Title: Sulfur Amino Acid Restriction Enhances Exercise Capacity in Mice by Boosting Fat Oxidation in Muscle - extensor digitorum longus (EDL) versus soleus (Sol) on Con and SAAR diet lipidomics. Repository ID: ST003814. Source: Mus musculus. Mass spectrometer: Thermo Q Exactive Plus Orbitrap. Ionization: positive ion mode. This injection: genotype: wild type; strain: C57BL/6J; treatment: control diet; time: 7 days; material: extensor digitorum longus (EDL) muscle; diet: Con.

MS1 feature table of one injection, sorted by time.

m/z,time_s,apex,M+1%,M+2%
669.334,993,1.9e6,-,-
628.602,993,1.7e6,39,-
764.639,993,1.7e6,51,12
666.639,993,1.2e6,42,-
490.389,993,8.6e5,-,-
792.629,993,6.3e5,53,-
596.598,993,4.3e5,43,-
918.739,993,4.1e5,-,-
854.707,993,4.0e5,57,-
668.595,993,3.7e5,-,-
630.512,993,3.3e5,-,-
745.718,993,3.2e5,-,-
807.475,995,2.6e6,36,-
720.650,995,2.1e6,48,-
758.605,995,1.7e6,46,-
768.650,995,1.3e6,48,-
666.603,995,1.3e6,-,-
818.663,995,1.2e6,43,-
730.352,995,1.0e6,39,-
714.603,995,8.0e5,47,-
621.545,995,7.6e5,40,-
808.579,995,4.7e5,-,-
808.666,995,4.2e5,-,-
938.766,995,4.1e5,69,-
738.746,995,3.3e5,-,-
603.535,996,2.5e6,44,-
680.703,996,2.1e6,48,15
643.527,996,2.0e6,36,-
691.527,996,1.5e6,53,-
600.556,996,1.5e6,43,-
694.718,996,1.3e6,43,-
666.687,996,1.1e6,37,-
778.590,996,6.3e5,-,-
856.679,996,5.6e5,54,-
669.546,996,5.2e5,-,-
708.650,996,4.9e5,51,-
808.623,996,4.7e5,50,-
808.583,996,4.7e5,-,-
692.704,996,4.7e5,-,-
848.697,996,4.5e5,72,-
565.519,996,4.1e5,-,-
590.587,996,3.6e5,-,-
788.750,996,3.4e5,-,-
849.671,996,3.3e5,-,-
608.597,998,8.9e5,45,-
702.568,998,6.8e5,56,-
668.561,998,6.0e5,54,-
722.629,998,4.6e5,67,-
756.593,998,4.3e5,-,-
667.527,999,2.6e6,38,-
744.650,999,2.4e6,47,-
341.305,999,2.3e6,19,-
947.911,999,1.5e6,61,-
645.545,999,1.4e6,42,-
690.604,999,1.3e6,51,-
734.629,999,8.1e5,42,-
732.649,999,5.1e5,47,-
718.634,999,4.2e5,-,-
337.273,999,3.9e5,-,-
670.577,999,3.6e5,-,-
736.752,999,3.5e5,-,-
680.582,999,3.2e5,-,-
644.561,1000,1.5e6,44,-
712.587,1000,1.2e6,49,-
632.634,1002,5.9e5,53,-
581.634,1002,4.4e5,-,-
484.378,1002,3.5e5,-,-
850.652,1002,3.3e5,-,-
790.655,1003,1.9e6,54,-
806.621,1003,1.7e6,53,-
809.586,1003,1.6e6,41,-
719.516,1003,1.3e6,52,-
595.650,1003,8.8e5,47,-
910.705,1003,8.0e5,64,-
792.605,1003,8.0e5,-,-
911.802,1003,7.2e5,58,-
882.673,1003,6.3e5,43,-
839.697,1003,5.5e5,-,-
866.661,1003,5.1e5,-,-
567.477,1003,4.9e5,51,-
836.632,1003,4.9e5,60,-
984.906,1003,4.9e5,79,-
650.645,1003,4.8e5,56,-
926.700,1003,4.7e5,69,-
387.289,1003,4.6e5,-,-
462.430,1003,4.6e5,-,-
734.811,1003,4.5e5,57,-
776.785,1003,4.3e5,55,-
646.578,1003,4.2e5,-,-
826.611,1003,4.0e5,-,-
668.655,1003,3.9e5,-,-
964.781,1003,3.8e5,77,-
857.754,1003,3.6e5,-,-
609.665,1003,3.3e5,-,-
974.947,1003,3.2e5,-,-
646.526,1003,3.1e5,-,-
831.710,1005,2.7e6,31,-
626.572,1005,1.7e6,39,-
896.689,1005,1.4e6,61,20
820.636,1005,1.1e6,64,18
872.701,1005,8.2e5,-,-
772.274,1005,6.8e5,64,44
838.713,1005,6.3e5,50,-
853.692,1005,5.6e5,-,-
894.739,1005,5.2e5,62,-
571.355,1005,3.9e5,-,-
676.696,1005,3.6e5,-,-
634.613,1006,1.3e6,46,-
699.604,1006,4.3e5,-,-
693.543,1006,4.2e5,-,-
944.755,1006,3.8e5,70,-
692.655,1006,3.3e5,-,-
962.322,1007,5.4e5,74,67
616.602,1007,4.6e5,-,-
971.286,1007,4.5e5,84,82
834.827,1007,3.2e5,-,-
468.111,1009,6.5e5,-,-
760.645,1009,6.1e5,43,-
642.509,1009,5.3e5,52,-
842.708,1010,2.0e6,51,15
802.632,1010,1.0e6,51,-
748.645,1010,6.5e5,54,-
864.690,1010,5.9e5,63,-
610.613,1010,4.6e5,-,-
470.109,1010,4.3e5,-,-
654.640,1010,4.2e5,-,-
689.201,1010,4.0e5,-,-
523.509,1010,3.4e5,-,-
828.649,1012,1.1e6,65,-
740.640,1012,9.7e5,46,-
824.697,1012,7.5e5,55,-
540.535,1012,5.0e5,37,-
874.713,1012,4.6e5,57,-
714.603,1012,3.9e5,-,-
652.588,1012,3.9e5,-,-
918.694,1012,3.8e5,57,-
706.743,1013,1.1e6,53,-
529.462,1013,9.2e5,41,-
784.764,1013,6.2e5,75,-
912.708,1013,4.8e5,65,-
669.543,1013,4.6e5,-,-
798.781,1013,3.8e5,-,-
776.822,1013,3.7e5,60,-
815.716,1014,2.6e6,36,-
836.695,1014,1.3e6,59,-
570.546,1014,5.6e5,38,-
652.660,1014,3.5e5,-,-
739.413,1014,3.4e5,-,-
778.655,1014,3.3e5,-,-
960.750,1014,3.2e5,57,-
871.698,1016,2.7e6,-,-
709.718,1016,1.2e6,37,-
255.210,1016,1.1e6,23,-
920.755,1016,1.0e6,64,-
555.535,1016,8.7e5,33,-
714.686,1016,6.4e5,52,-
896.710,1016,6.3e5,55,-
695.703,1016,5.7e5,52,-
894.695,1016,5.3e5,57,-
684.649,1016,4.9e5,-,-
537.524,1016,4.6e5,-,-
723.735,1016,4.0e5,-,-
341.305,1017,2.3e6,20,-
619.527,1017,1.6e6,39,-
696.650,1017,1.4e6,36,16
597.546,1017,8.8e5,38,-
642.604,1017,8.1e5,49,108
656.525,1017,3.5e5,-,-
784.666,1017,3.4e5,61,-
721.718,1019,1.7e6,51,-
264.268,1019,9.0e5,-,-
749.750,1019,8.3e5,56,-
690.567,1019,3.7e5,49,-
572.447,1019,3.2e5,54,-
628.551,1020,2.7e6,40,9
735.734,1020,2.2e6,51,-
766.655,1020,1.9e6,51,12
670.611,1020,1.7e6,46,-
850.713,1020,1.5e6,62,-
747.734,1020,1.4e6,55,-
746.609,1020,1.0e6,56,-
684.612,1020,6.6e5,-,-
666.567,1020,5.1e5,44,-
475.414,1020,3.9e5,-,-
674.625,1020,3.4e5,-,-
858.694,1021,2.5e6,57,16
826.713,1021,1.6e6,52,15
535.545,1021,1.2e6,41,-
596.562,1021,9.2e5,37,-
563.540,1021,8.3e5,46,-
900.729,1021,7.4e5,64,-
808.581,1021,6.0e5,-,-
266.284,1021,5.1e5,-,-
786.660,1021,3.8e5,55,-
553.575,1021,3.5e5,-,-
848.695,1021,3.4e5,-,-
808.702,1021,3.3e5,-,-
581.551,1023,2.2e6,40,-
774.661,1023,4.7e5,59,-
598.577,1023,4.1e5,-,-
